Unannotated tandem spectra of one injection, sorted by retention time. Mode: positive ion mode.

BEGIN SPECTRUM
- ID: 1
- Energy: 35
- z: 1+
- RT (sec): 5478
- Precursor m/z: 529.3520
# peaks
(177.2213,3)
(197.0399,6)
(201.1471,2)
(223.1247,22)
(225.1359,3)
(227.0434,2)
(229.1491,3)
(237.1588,3)
(263.0927,2)
(269.1519,5)
(271.1340,3)
(301.1975,5)
(305.2987,3)
(325.2878,5)
(339.4102,6)
(357.1182,4)
(359.4233,2)
(377.7856,4)
(381.1234,2)
(391.2803,6)
(401.3166,6)
(409.2779,3)
(411.3474,3)
(419.4507,14)
(427.2879,3)
(437.3495,20)
(455.2246,18)
(459.1780,4)
(467.4606,3)
(471.2954,3)
(473.1042,8)
(473.7548,3)
(483.2879,4)
(485.4158,5)
(493.4212,5)
(511.4232,100)
END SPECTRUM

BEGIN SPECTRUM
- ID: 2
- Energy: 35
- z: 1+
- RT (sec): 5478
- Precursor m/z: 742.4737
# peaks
(287.1598,13)
(313.3301,9)
(327.2875,12)
(335.3162,14)
(355.4313,20)
(362.2416,11)
(392.9072,25)
(394.4786,8)
(408.8560,14)
(451.4298,16)
(457.7278,9)
(497.5912,39)
(527.4578,36)
(529.5978,19)
(531.4152,9)
(545.3453,46)
(571.2688,11)
(572.5970,8)
(576.4911,12)
(577.1129,11)
(580.3257,22)
(582.2769,26)
(586.4995,18)
(599.8878,17)
(610.2495,10)
(611.4720,9)
(623.2641,22)
(640.3670,21)
(671.2382,11)
(689.1788,12)
(696.5737,16)
(706.2082,27)
(707.3812,13)
(723.6171,11)
(724.2437,100)
(733.7171,27)
END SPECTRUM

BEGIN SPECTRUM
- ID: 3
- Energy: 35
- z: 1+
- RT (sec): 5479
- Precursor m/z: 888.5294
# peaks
(282.6927,7)
(355.3536,9)
(365.4426,8)
(369.2110,23)
(381.3546,17)
(394.8441,5)
(399.0471,15)
(422.9932,9)
(436.8134,14)
(451.5012,16)
(456.6907,5)
(474.7023,10)
(493.5432,11)
(512.3246,5)
(518.9945,8)
(526.9031,25)
(529.5582,60)
(530.5123,100)
(597.5168,10)
(609.1205,18)
(615.3803,7)
(633.4999,9)
(645.0648,10)
(660.5526,13)
(673.3262,31)
(674.5377,50)
(734.9126,24)
(775.5198,7)
(778.0120,10)
(815.4441,18)
(825.0591,15)
(843.4213,29)
(853.0299,17)
(853.7761,10)
(858.4453,9)
(871.5671,22)
END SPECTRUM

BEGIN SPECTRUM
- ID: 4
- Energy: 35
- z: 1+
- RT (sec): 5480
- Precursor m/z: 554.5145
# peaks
(280.3326,5)
(518.4979,8)
(536.5275,100)
END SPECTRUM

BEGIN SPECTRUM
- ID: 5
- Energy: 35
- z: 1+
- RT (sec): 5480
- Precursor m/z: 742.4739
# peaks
(239.0752,7)
(336.2206,7)
(378.3466,12)
(379.0413,11)
(389.3749,15)
(415.4323,8)
(416.6740,18)
(424.1049,20)
(435.0920,8)
(443.2534,13)
(445.3212,10)
(489.3426,14)
(511.9255,7)
(520.1368,8)
(521.7032,11)
(527.5870,17)
(544.8536,26)
(545.5277,44)
(548.5996,17)
(555.2916,7)
(579.4922,8)
(601.2299,18)
(623.8152,7)
(642.1461,13)
(652.9249,7)
(658.9434,15)
(663.9031,30)
(668.2900,7)
(676.2574,7)
(684.4389,7)
(688.3209,8)
(689.3625,100)
(696.3004,18)
(707.0379,15)
(724.6357,66)
(725.5633,15)
END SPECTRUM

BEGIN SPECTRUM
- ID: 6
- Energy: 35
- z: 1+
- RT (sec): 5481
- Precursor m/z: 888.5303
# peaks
(431.0917,10)
(438.4518,10)
(453.0643,12)
(469.3459,9)
(483.3378,10)
(485.5429,14)
(499.1434,18)
(529.3323,14)
(530.3384,68)
(541.5419,25)
(543.1750,9)
(555.5648,9)
(574.7784,13)
(593.8586,11)
(610.4808,21)
(611.2365,16)
(620.3568,20)
(656.3729,67)
(660.4431,13)
(661.3398,35)
(667.2314,8)
(670.5181,12)
(673.7684,26)
(674.4366,100)
(692.5972,25)
(727.3610,13)
(740.8655,12)
(755.6453,18)
(822.4706,10)
(829.3338,10)
(836.1176,9)
(843.4809,8)
(853.7691,14)
(854.6224,14)
(859.2070,16)
(871.5070,38)
END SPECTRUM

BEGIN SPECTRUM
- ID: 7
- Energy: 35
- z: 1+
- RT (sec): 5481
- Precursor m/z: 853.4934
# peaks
(277.9977,32)
(357.3246,59)
(387.2959,47)
(403.3535,25)
(471.2969,28)
(519.7330,31)
(547.4998,31)
(558.6349,28)
(563.6559,23)
(573.1717,25)
(610.0425,30)
(613.5746,71)
(637.4095,49)
(638.3625,32)
(653.5193,55)
(655.3759,100)
(657.0099,42)
(665.9357,66)
(669.5360,28)
(691.0241,26)
(694.7769,28)
(702.3110,28)
(711.6209,21)
(713.2620,78)
(719.3890,42)
(723.6414,76)
(734.9980,32)
(737.3826,32)
(743.8864,34)
(773.3362,68)
(791.2814,38)
(807.3322,62)
(810.5629,40)
(817.2999,26)
(818.6260,21)
(835.4200,70)
END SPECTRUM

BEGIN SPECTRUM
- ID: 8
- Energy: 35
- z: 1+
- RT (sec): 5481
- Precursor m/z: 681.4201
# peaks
(214.7502,2)
(249.0464,2)
(258.1168,6)
(286.1569,9)
(301.1449,100)
(329.1004,3)
(351.7123,3)
(359.2253,2)
(401.3847,6)
(403.2327,3)
(407.4836,2)
(409.0164,4)
(437.1936,3)
(445.3753,2)
(447.4144,3)
(463.3630,2)
(491.4506,2)
(501.4531,3)
(505.0896,3)
(519.5601,4)
(530.9495,5)
(549.0794,47)
(561.5145,3)
(565.1857,3)
(581.6629,3)
(591.4510,2)
(594.7913,7)
(606.8809,2)
(615.2604,4)
(637.1058,4)
(642.3486,4)
(643.5274,3)
(645.1749,5)
(663.1235,23)
END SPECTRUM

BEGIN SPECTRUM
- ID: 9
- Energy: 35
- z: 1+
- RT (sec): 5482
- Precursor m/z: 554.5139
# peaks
(280.3394,6)
(518.4929,9)
(536.4914,100)
END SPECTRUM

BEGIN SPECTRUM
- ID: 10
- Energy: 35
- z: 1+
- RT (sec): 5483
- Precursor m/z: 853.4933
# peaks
(309.0474,47)
(363.2835,59)
(367.2437,22)
(379.0281,37)
(417.3014,38)
(433.1710,35)
(451.3911,27)
(482.3021,38)
(485.0881,28)
(516.4638,33)
(529.3296,26)
(551.1445,71)
(556.4822,47)
(575.3380,63)
(591.2737,49)
(612.1403,27)
(617.1564,75)
(624.0692,27)
(639.4751,33)
(655.4605,75)
(682.2932,60)
(698.5041,35)
(707.4255,55)
(717.1861,26)
(723.2822,49)
(761.8904,40)
(773.3266,87)
(780.5222,24)
(789.5604,38)
(793.5539,40)
(800.5701,42)
(809.5401,22)
(821.3381,47)
(826.3513,38)
(831.4905,29)
(835.3851,100)
END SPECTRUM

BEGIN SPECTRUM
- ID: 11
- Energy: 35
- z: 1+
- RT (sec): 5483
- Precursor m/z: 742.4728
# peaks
(307.1981,37)
(329.1999,23)
(337.0320,65)
(367.1084,25)
(371.4308,32)
(412.2640,20)
(414.6894,21)
(467.2844,31)
(471.3968,30)
(489.2802,36)
(509.5504,36)
(513.6505,23)
(523.5037,47)
(525.1816,22)
(527.4130,25)
(528.5092,60)
(541.3177,25)
(543.2884,25)
(545.3862,44)
(546.4606,79)
(547.3359,21)
(565.2238,19)
(569.6776,24)
(581.4814,99)
(600.4944,26)
(624.4606,25)
(639.5389,22)
(653.0653,56)
(669.2073,24)
(682.6967,27)
(685.5509,30)
(690.5070,37)
(699.3466,27)
(707.1259,65)
(724.9290,45)
(725.5513,100)
END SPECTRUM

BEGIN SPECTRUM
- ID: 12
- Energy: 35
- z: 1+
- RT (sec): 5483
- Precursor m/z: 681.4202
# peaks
(235.0015,4)
(258.1396,4)
(286.1574,6)
(301.1609,100)
(303.1438,3)
(342.8912,2)
(393.2738,4)
(401.2910,3)
(405.0889,2)
(415.3766,3)
(463.1539,11)
(465.4440,4)
(473.3917,2)
(477.3147,2)
(491.3591,6)
(493.3130,3)
(505.2081,13)
(507.1426,4)
(523.3911,4)
(548.6631,10)
(549.3051,71)
(581.0334,4)
(595.1968,12)
(607.4987,2)
(611.3972,2)
(616.8915,3)
(621.6462,3)
(631.2198,5)
(644.3469,5)
(645.4920,3)
(662.8825,6)
(663.5246,15)
END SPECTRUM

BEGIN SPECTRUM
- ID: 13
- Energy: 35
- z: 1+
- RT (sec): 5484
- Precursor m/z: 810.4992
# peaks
(289.3383,20)
(392.3428,35)
(435.2994,20)
(435.9481,31)
(468.1346,45)
(491.3885,26)
(494.6732,45)
(496.5090,53)
(526.3575,28)
(531.2155,100)
(544.3189,24)
(561.2363,30)
(562.4269,51)
(566.2892,24)
(580.7875,32)
(589.2933,46)
(595.5633,64)
(602.4435,73)
(613.4811,28)
(630.0419,54)
(632.8901,28)
(648.5721,51)
(660.8511,72)
(678.3167,28)
(683.4581,22)
(696.1706,34)
(703.3579,34)
(710.5993,28)
(720.3208,36)
(738.5386,49)
(750.3068,39)
(757.0732,41)
(764.4637,75)
(773.5960,32)
(787.9113,36)
(788.6008,79)
END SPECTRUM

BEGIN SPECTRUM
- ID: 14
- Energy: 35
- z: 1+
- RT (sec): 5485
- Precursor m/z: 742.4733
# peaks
(253.1106,24)
(319.3076,20)
(337.3214,32)
(347.2678,19)
(369.3077,19)
(397.4808,21)
(415.2666,24)
(445.4707,58)
(451.2240,25)
(460.4543,34)
(501.1754,17)
(513.4375,32)
(520.0089,24)
(525.0664,23)
(527.5916,30)
(542.8613,35)
(545.6638,79)
(546.5161,39)
(553.5567,25)
(564.6187,26)
(567.3383,29)
(571.3594,20)
(577.6402,28)
(581.5499,41)
(602.5171,19)
(609.7057,20)
(683.6049,17)
(685.4749,19)
(690.5515,30)
(707.0129,23)
(707.9765,52)
(708.8229,41)
(713.2880,19)
(725.5622,100)
(726.4567,24)
(728.4769,19)
END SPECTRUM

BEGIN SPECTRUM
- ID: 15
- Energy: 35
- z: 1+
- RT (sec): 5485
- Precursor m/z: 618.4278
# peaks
(197.1052,9)
(221.1710,22)
(233.2294,24)
(237.2354,10)
(251.1779,9)
(255.2427,10)
(259.2901,11)
(270.1625,9)
(274.1886,11)
(277.0850,14)
(283.2690,9)
(285.2412,9)
(291.1885,18)
(297.3309,13)
(299.1682,20)
(313.2151,16)
(322.3289,11)
(351.2886,15)
(360.2633,25)
(382.6805,10)
(383.3920,12)
(399.4106,15)
(401.3926,14)
(410.3742,12)
(414.2128,14)
(427.2125,9)
(477.4089,48)
(490.1274,14)
(493.3867,16)
(526.4771,13)
(558.1016,12)
(567.4330,24)
(582.2820,95)
(583.2031,11)
(599.6503,28)
(600.3563,100)
END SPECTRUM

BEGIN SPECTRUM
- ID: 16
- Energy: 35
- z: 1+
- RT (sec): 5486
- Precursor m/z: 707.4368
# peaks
(211.1371,9)
(261.3241,6)
(267.2071,9)
(283.3468,8)
(301.1266,9)
(319.2260,10)
(335.3689,8)
(349.3791,9)
(359.2712,15)
(368.9348,5)
(372.9915,12)
(406.2361,7)
(427.3456,5)
(439.2989,6)
(455.3190,29)
(457.3131,13)
(461.1992,11)
(493.4583,72)
(521.2732,11)
(525.3764,13)
(527.5120,26)
(535.4554,6)
(540.1470,6)
(545.3660,100)
(553.2298,6)
(563.4100,14)
(595.6083,33)
(612.2672,11)
(645.5483,11)
(647.6631,10)
(649.3902,20)
(653.7142,6)
(661.5666,8)
(671.4302,15)
(672.3184,9)
(689.4332,74)
END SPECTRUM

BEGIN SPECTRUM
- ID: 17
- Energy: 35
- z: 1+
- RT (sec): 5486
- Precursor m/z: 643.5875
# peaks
(208.9552,14)
(223.9835,14)
(269.1436,15)
(271.1614,14)
(281.1484,19)
(335.3278,35)
(337.3100,16)
(353.2922,13)
(357.0525,19)
(365.2537,18)
(409.2131,20)
(413.0211,20)
(416.2150,13)
(417.2089,22)
(429.2804,43)
(443.3740,15)
(449.3799,19)
(456.3114,15)
(461.4465,13)
(488.9863,26)
(496.3022,13)
(505.6116,22)
(519.5591,20)
(533.5639,15)
(539.3561,18)
(551.5453,30)
(567.3780,16)
(569.3234,22)
(582.4837,15)
(583.5509,17)
(585.7405,19)
(594.0152,18)
(597.1569,23)
(608.0223,21)
(625.5716,100)
(626.5696,19)
END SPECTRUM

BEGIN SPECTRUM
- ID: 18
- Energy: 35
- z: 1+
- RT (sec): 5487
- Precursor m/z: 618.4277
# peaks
(181.0783,8)
(197.1602,7)
(203.1347,10)
(221.2289,8)
(233.1652,14)
(237.2040,10)
(253.2083,6)
(255.0834,20)
(265.2457,7)
(270.1615,10)
(271.1545,11)
(273.2750,8)
(301.3027,8)
(325.3224,8)
(337.2419,12)
(345.1900,8)
(357.4204,7)
(360.3426,8)
(361.2828,10)
(364.3666,9)
(383.3585,11)
(389.3398,10)
(399.3845,12)
(414.4434,6)
(427.5175,8)
(475.3214,11)
(476.6871,11)
(477.3827,20)
(490.4382,12)
(520.5399,10)
(542.5311,10)
(549.5715,8)
(567.3148,15)
(572.4260,8)
(582.4092,58)
(600.3109,100)
END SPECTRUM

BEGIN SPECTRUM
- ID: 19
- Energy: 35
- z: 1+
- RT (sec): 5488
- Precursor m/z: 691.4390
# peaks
(269.1418,6)
(277.1226,11)
(285.2013,8)
(295.2521,7)
(325.1104,4)
(330.9896,6)
(339.3162,7)
(353.2387,7)
(371.4480,8)
(375.6982,8)
(390.3789,4)
(399.4450,5)
(405.1127,4)
(411.2780,5)
(413.4026,5)
(428.9588,4)
(441.2729,9)
(459.1982,8)
(461.2172,7)
(473.2772,7)
(479.4068,4)
(503.4354,6)
(508.6633,4)
(511.5719,15)
(520.4715,6)
(529.3657,90)
(547.4589,20)
(561.4219,7)
(571.5385,5)
(599.6496,4)
(602.9439,6)
(619.3765,8)
(637.4708,27)
(655.4066,44)
(661.3203,7)
(673.5672,100)
END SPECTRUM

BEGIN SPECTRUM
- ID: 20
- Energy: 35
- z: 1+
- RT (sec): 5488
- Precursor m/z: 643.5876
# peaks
(192.0377,10)
(197.1078,9)
(213.0265,7)
(221.1761,6)
(223.2235,6)
(235.0277,8)
(243.1840,8)
(261.1673,9)
(293.0840,8)
(327.1649,12)
(356.3420,10)
(363.1707,7)
(365.3501,7)
(381.2944,22)
(394.1873,7)
(407.1833,10)
(415.2323,13)
(421.1412,7)
(445.3849,12)
(448.1455,10)
(449.4559,8)
(451.3104,8)
(479.7707,7)
(501.6677,12)
(545.9803,6)
(551.6172,10)
(561.4587,10)
(567.3377,7)
(583.5273,15)
(585.3566,7)
(597.6596,7)
(599.2980,8)
(607.7935,14)
(611.5847,17)
(625.4650,100)
(626.1730,14)
END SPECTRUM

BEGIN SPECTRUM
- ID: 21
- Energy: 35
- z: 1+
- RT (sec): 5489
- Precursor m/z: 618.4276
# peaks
(181.0420,8)
(195.8979,13)
(209.2185,13)
(240.0209,11)
(251.2367,10)
(270.2702,15)
(274.2171,23)
(275.1509,10)
(286.1129,8)
(287.9797,11)
(302.2927,8)
(319.3035,12)
(321.3386,13)
(323.3195,16)
(330.3943,12)
(336.3958,8)
(337.3288,14)
(338.2556,9)
(349.1182,9)
(382.6656,8)
(395.3786,20)
(414.3970,10)
(415.4665,12)
(420.1695,11)
(429.1935,11)
(430.2800,8)
(434.6795,12)
(459.3798,9)
(476.3573,15)
(517.3613,9)
(521.2673,15)
(568.3768,12)
(583.3522,44)
(586.2769,11)
(600.7937,17)
(601.4440,100)
END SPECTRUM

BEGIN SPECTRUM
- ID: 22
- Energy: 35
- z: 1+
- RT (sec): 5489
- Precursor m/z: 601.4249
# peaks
(180.9939,5)
(186.8013,5)
(225.0460,8)
(267.2231,4)
(283.2551,7)
(289.2723,6)
(303.1580,6)
(313.3625,5)
(314.3790,4)
(327.1901,5)
(331.2070,6)
(338.1648,5)
(351.2396,5)
(361.1961,4)
(387.3796,5)
(411.0777,14)
(413.2646,6)
(441.1635,5)
(457.4561,8)
(461.7755,5)
(467.3341,9)
(491.4033,5)
(509.5419,7)
(511.1911,8)
(513.3075,9)
(517.9870,6)
(525.2553,5)
(527.8709,4)
(541.2535,7)
(543.3828,7)
(555.3507,8)
(560.2017,4)
(565.5649,13)
(573.2641,7)
(583.3740,100)
(584.5168,6)
END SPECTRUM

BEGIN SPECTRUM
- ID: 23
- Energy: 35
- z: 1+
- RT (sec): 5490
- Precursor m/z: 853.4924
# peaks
(413.2307,83)
(511.5884,40)
(530.8069,39)
(545.2113,23)
(574.8528,42)
(575.5101,100)
(581.3575,38)
(608.7731,11)
(656.5951,13)
(683.4842,19)
(696.5286,38)
(704.8228,13)
(721.9322,18)
(728.5371,16)
(733.3439,83)
(734.1660,36)
(758.2114,30)
(796.6378,20)
(836.7396,31)
END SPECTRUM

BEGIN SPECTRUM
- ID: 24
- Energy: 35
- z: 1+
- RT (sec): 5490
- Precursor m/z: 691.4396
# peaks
(243.1346,4)
(267.1774,19)
(275.1299,5)
(323.0638,4)
(333.2306,6)
(343.1961,5)
(351.3881,10)
(353.4034,6)
(357.2928,4)
(369.2416,5)
(387.3277,8)
(405.2168,5)
(413.3506,8)
(419.4911,8)
(425.2119,9)
(440.8951,7)
(450.3921,5)
(465.1014,4)
(469.0806,4)
(491.3484,11)
(508.2626,6)
(511.4327,10)
(527.3674,6)
(529.3958,43)
(547.2851,4)
(563.2295,5)
(581.2471,4)
(601.3919,4)
(619.0168,10)
(619.6385,4)
(632.5894,11)
(633.4265,5)
(655.4208,49)
(658.7730,8)
(663.3095,6)
(673.4584,100)
END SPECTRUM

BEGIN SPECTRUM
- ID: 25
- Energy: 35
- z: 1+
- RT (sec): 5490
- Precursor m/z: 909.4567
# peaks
(478.7989,5)
(545.1126,7)
(575.4289,7)
(599.1287,9)
(628.4427,3)
(629.4539,11)
(631.0773,41)
(667.4589,8)
(677.5818,7)
(685.2131,6)
(697.3273,100)
(698.3356,16)
(709.3024,3)
(717.5829,5)
(728.3970,8)
(729.5551,3)
(733.8520,3)
(734.4953,6)
(744.6993,8)
(759.5953,10)
(835.4999,4)
(863.1370,15)
(877.1509,6)
(877.7563,5)
(891.8320,5)
END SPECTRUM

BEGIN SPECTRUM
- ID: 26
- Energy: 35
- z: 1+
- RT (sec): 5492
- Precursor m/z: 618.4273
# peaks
(186.1264,10)
(208.8777,13)
(221.2471,12)
(221.8829,12)
(233.1826,9)
(237.0715,18)
(255.1061,9)
(256.3049,15)
(260.1240,9)
(264.0582,10)
(265.2626,11)
(266.2161,10)
(271.2412,15)
(278.3046,10)
(300.6696,10)
(319.2081,10)
(334.3823,8)
(338.3864,9)
(350.3846,13)
(352.0128,10)
(365.4333,11)
(366.2606,18)
(376.1935,9)
(384.2632,27)
(414.4183,10)
(415.4692,46)
(428.7030,13)
(491.3754,24)
(510.5707,9)
(526.5218,9)
(531.6094,9)
(559.4300,15)
(565.5049,11)
(568.3376,23)
(583.5157,100)
(601.2967,97)
END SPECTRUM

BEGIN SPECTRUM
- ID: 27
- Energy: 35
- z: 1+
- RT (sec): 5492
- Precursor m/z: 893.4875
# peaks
(453.3267,3)
(519.4242,4)
(615.2868,33)
(681.3607,100)
(682.2698,6)
(731.3817,10)
END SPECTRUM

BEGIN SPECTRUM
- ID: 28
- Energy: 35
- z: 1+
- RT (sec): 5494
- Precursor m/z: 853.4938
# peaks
(265.0463,16)
(280.1867,29)
(296.0999,46)
(353.2225,71)
(369.3766,36)
(412.0784,48)
(469.9701,43)
(536.3736,23)
(575.3539,61)
(598.6046,30)
(654.3875,54)
(657.1520,45)
(683.3083,100)
(692.4556,53)
(693.4691,16)
(698.3674,30)
(733.6324,21)
(783.4426,99)
(794.8761,20)
(807.9941,41)
(836.6149,48)
END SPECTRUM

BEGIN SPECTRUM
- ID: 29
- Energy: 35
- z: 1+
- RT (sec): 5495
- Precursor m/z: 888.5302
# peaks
(326.9689,5)
(374.3145,8)
(413.9677,16)
(419.4406,9)
(424.8804,7)
(428.4312,6)
(440.3700,5)
(456.5462,18)
(470.3201,5)
(511.2225,9)
(529.5325,6)
(530.5399,17)
(531.4915,100)
(544.5776,7)
(590.4827,7)
(597.6636,10)
(633.6709,7)
(639.4641,6)
(655.5804,24)
(660.3432,5)
(662.3129,5)
(673.5071,5)
(675.4866,18)
(693.6486,11)
(719.3478,7)
(728.3948,23)
(734.5696,17)
(736.1818,9)
(760.7485,18)
(788.0361,7)
(801.7891,5)
(818.1467,8)
(846.4607,10)
(847.9720,6)
(854.1997,11)
(872.4723,9)
END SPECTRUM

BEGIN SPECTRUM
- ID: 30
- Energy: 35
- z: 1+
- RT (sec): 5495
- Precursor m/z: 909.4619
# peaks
(301.1408,4)
(379.1688,6)
(381.0043,3)
(408.3287,6)
(458.9199,14)
(540.6041,12)
(553.4362,10)
(561.3280,14)
(594.5045,10)
(626.3421,10)
(631.2338,39)
(649.6202,6)
(663.7828,9)
(670.6102,7)
(681.5154,6)
(683.7426,9)
(697.3191,100)
(727.5723,5)
(747.1405,17)
(747.8099,5)
(775.6520,8)
(801.4144,11)
(829.4778,8)
(833.3314,9)
(849.4561,12)
(851.5825,6)
(877.6974,9)
(881.6462,25)
(891.4626,25)
END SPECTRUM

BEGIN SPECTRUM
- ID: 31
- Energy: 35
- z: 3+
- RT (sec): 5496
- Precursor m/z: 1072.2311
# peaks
(629.7946,26)
(703.1558,12)
(756.7101,15)
(774.4866,21)
(779.3810,21)
(835.2352,31)
(842.7234,12)
(845.9982,20)
(895.5492,12)
(908.4865,30)
(909.9664,54)
(910.8330,12)
(934.4254,23)
(960.5959,22)
(962.0018,12)
(975.0615,15)
(1001.5861,16)
(1056.7865,18)
(1103.6377,17)
(1118.5110,19)
(1170.3468,52)
(1215.1973,14)
(1220.8601,12)
(1234.5275,20)
(1235.6865,100)
(1239.7524,11)
(1271.0297,11)
(1291.4064,12)
(1293.7522,35)
(1348.2284,17)
(1365.3700,15)
(1444.7833,26)
(1449.2128,13)
(1538.3378,23)
(1661.3798,21)
(1750.0419,16)
END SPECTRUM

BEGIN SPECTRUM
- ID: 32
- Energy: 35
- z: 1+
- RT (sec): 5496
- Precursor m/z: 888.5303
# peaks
(284.2017,24)
(310.1590,17)
(364.1295,15)
(464.2516,10)
(513.2310,12)
(519.3121,19)
(529.3601,41)
(530.4736,47)
(531.4543,90)
(561.3839,17)
(568.2502,16)
(587.2354,20)
(590.4293,11)
(591.9434,11)
(594.8275,25)
(598.4842,13)
(609.9547,25)
(612.5408,11)
(626.5080,25)
(631.1025,11)
(634.3948,19)
(639.7243,28)
(646.4576,11)
(674.5507,100)
(675.4058,37)
(682.7104,11)
(704.7229,14)
(707.0045,11)
(723.6216,17)
(728.6389,20)
(756.4611,27)
(810.8474,16)
(830.2119,12)
(833.9504,25)
(872.6002,23)
(873.2454,18)
END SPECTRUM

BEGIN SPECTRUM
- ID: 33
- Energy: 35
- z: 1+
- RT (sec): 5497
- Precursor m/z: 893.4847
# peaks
(453.3026,3)
(519.4756,4)
(615.2690,33)
(681.4154,100)
(682.4345,5)
(731.4720,8)
END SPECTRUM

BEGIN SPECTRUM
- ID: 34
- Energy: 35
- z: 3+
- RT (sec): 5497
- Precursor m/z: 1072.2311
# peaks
(391.7732,9)
(409.2664,15)
(529.2294,10)
(675.3748,12)
(702.9283,7)
(778.4573,10)
(843.6511,24)
(908.4604,16)
(909.3660,36)
(913.3582,7)
(939.1327,9)
(954.0883,20)
(960.5350,11)
(991.7238,8)
(1033.4521,33)
(1034.2749,8)
(1057.0260,18)
(1103.0012,9)
(1108.2358,12)
(1161.0952,8)
(1179.0293,9)
(1216.2744,8)
(1220.3923,24)
(1226.1157,15)
(1235.2126,38)
(1235.8898,21)
(1246.3700,8)
(1260.2051,25)
(1260.8234,23)
(1293.2537,100)
(1321.6322,10)
(1346.7008,12)
(1348.1084,9)
(1354.8472,14)
(1406.4076,16)
(1670.1981,8)
END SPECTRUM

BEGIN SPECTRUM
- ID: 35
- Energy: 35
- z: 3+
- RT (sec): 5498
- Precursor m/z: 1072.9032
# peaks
(406.1597,12)
(508.5041,13)
(509.4815,10)
(630.4932,12)
(650.6361,12)
(774.2030,9)
(842.8810,20)
(844.3645,9)
(852.0668,8)
(853.0028,15)
(868.3269,18)
(895.2684,9)
(909.3352,63)
(909.9457,53)
(924.6276,9)
(999.6593,26)
(1000.5483,16)
(1015.9255,12)
(1022.2640,13)
(1032.9193,18)
(1056.7487,11)
(1217.3616,14)
(1221.2195,15)
(1234.8281,100)
(1235.6367,12)
(1244.5461,18)
(1249.2610,18)
(1256.5792,11)
(1259.9280,13)
(1293.0186,72)
(1293.7478,10)
(1348.5397,15)
(1689.8490,22)
(1784.1453,12)
(1961.6873,12)
(1998.5701,17)
END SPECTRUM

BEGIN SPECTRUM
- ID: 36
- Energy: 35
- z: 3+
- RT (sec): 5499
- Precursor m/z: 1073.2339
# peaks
(432.3691,36)
(503.2345,16)
(761.4632,13)
(774.5961,22)
(779.3111,14)
(845.3016,20)
(846.2062,15)
(908.8575,33)
(909.7826,59)
(910.5446,16)
(934.1503,17)
(980.2024,13)
(1000.2235,27)
(1001.1222,18)
(1008.1821,15)
(1022.1750,22)
(1028.8981,32)
(1033.8336,23)
(1057.8351,14)
(1092.2413,18)
(1102.3044,18)
(1146.6766,12)
(1215.5085,20)
(1221.6050,26)
(1235.3147,23)
(1255.6959,16)
(1256.9233,14)
(1260.7303,18)
(1293.5881,100)
(1348.0017,48)
(1356.6570,29)
(1357.7705,12)
(1363.8085,20)
(1471.4766,30)
(1491.5681,13)
(1961.6667,14)
END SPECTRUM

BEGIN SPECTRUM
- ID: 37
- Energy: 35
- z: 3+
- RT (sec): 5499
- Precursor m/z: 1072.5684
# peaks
(432.3021,25)
(642.3683,40)
(703.0540,30)
(783.1317,40)
(838.3069,41)
(844.6558,63)
(870.6727,25)
(884.6731,80)
(908.7432,65)
(909.8326,83)
(924.7046,36)
(934.3698,61)
(968.5251,35)
(999.4973,44)
(1026.6976,32)
(1053.0303,67)
(1055.9152,27)
(1103.5298,36)
(1118.5359,58)
(1216.9210,32)
(1221.1007,25)
(1234.9304,76)
(1236.2268,80)
(1273.7388,31)
(1282.0000,38)
(1283.0044,25)
(1292.7896,63)
(1293.4220,82)
(1300.0850,77)
(1354.2015,43)
(1393.3046,28)
(1491.9164,64)
(1503.0016,33)
(1538.5610,55)
(1542.5946,100)
(1817.9240,43)
END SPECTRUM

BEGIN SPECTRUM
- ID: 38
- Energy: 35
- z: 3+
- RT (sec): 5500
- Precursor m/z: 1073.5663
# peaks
(388.3050,17)
(406.2060,20)
(774.7438,27)
(775.4348,17)
(776.1652,64)
(853.5824,27)
(873.6182,19)
(910.2090,100)
(925.9147,16)
(934.0219,34)
(951.0375,16)
(981.4264,17)
(991.4545,16)
(1001.0200,19)
(1031.4507,20)
(1054.6917,15)
(1057.0634,32)
(1167.0211,17)
(1221.3115,26)
(1235.1699,22)
(1236.5007,16)
(1256.6335,19)
(1260.8525,18)
(1293.9810,24)
(1301.2941,18)
(1305.0302,15)
(1313.0490,36)
(1350.2843,41)
(1357.6500,38)
(1366.4237,20)
(1406.0642,42)
(1410.3917,15)
(1502.6788,17)
(1548.5153,18)
(1691.7640,22)
(1753.4749,15)
END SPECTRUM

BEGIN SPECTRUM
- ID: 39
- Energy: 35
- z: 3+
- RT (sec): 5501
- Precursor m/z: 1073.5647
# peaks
(391.2626,17)
(489.5479,23)
(503.1060,19)
(789.8293,16)
(852.6583,29)
(875.4160,17)
(909.7192,83)
(954.5338,26)
(960.5414,20)
(987.6838,19)
(1000.7308,40)
(1006.9282,16)
(1008.1519,27)
(1031.6913,25)
(1032.8887,36)
(1034.4142,25)
(1055.1681,24)
(1092.5447,16)
(1103.6691,20)
(1170.9039,24)
(1216.2322,16)
(1217.1732,39)
(1221.9054,28)
(1234.6028,36)
(1235.5576,100)
(1236.4653,42)
(1247.9446,18)
(1256.6362,17)
(1260.1802,27)
(1294.0029,19)
(1302.7529,20)
(1348.1432,29)
(1349.6183,19)
(1406.5530,16)
(1471.0634,44)
(1669.8207,20)
END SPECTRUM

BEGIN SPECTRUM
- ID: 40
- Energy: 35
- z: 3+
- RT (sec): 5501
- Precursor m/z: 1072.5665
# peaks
(366.0551,14)
(372.9216,35)
(665.6422,21)
(675.3834,35)
(843.5664,30)
(909.7252,22)
(961.6232,41)
(964.6990,19)
(986.5142,18)
(999.3909,21)
(1000.2036,13)
(1026.4824,13)
(1031.3145,74)
(1074.2898,19)
(1102.0300,18)
(1104.3716,18)
(1107.9131,32)
(1212.5724,24)
(1235.1233,13)
(1235.7336,70)
(1240.3987,25)
(1259.6191,15)
(1260.4468,28)
(1292.8386,100)
(1312.7784,23)
(1347.6566,20)
(1363.6567,25)
(1364.5947,40)
(1391.6906,38)
(1452.9254,14)
(1471.0012,25)
(1538.4943,16)
(1568.3733,16)
(1758.8322,13)
(1883.4435,13)
(1889.5969,19)
END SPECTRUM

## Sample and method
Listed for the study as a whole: Petroselinum crispum, blank sample
MS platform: LTQ-FT (Thermo Fisher Scientific)
Sample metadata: tissue: shoot; cultivar: Paramount; organism: Petroselinum crispum; treatment: greenhouse grown, 34S labeled
Title: LC-MS analysis of parsley
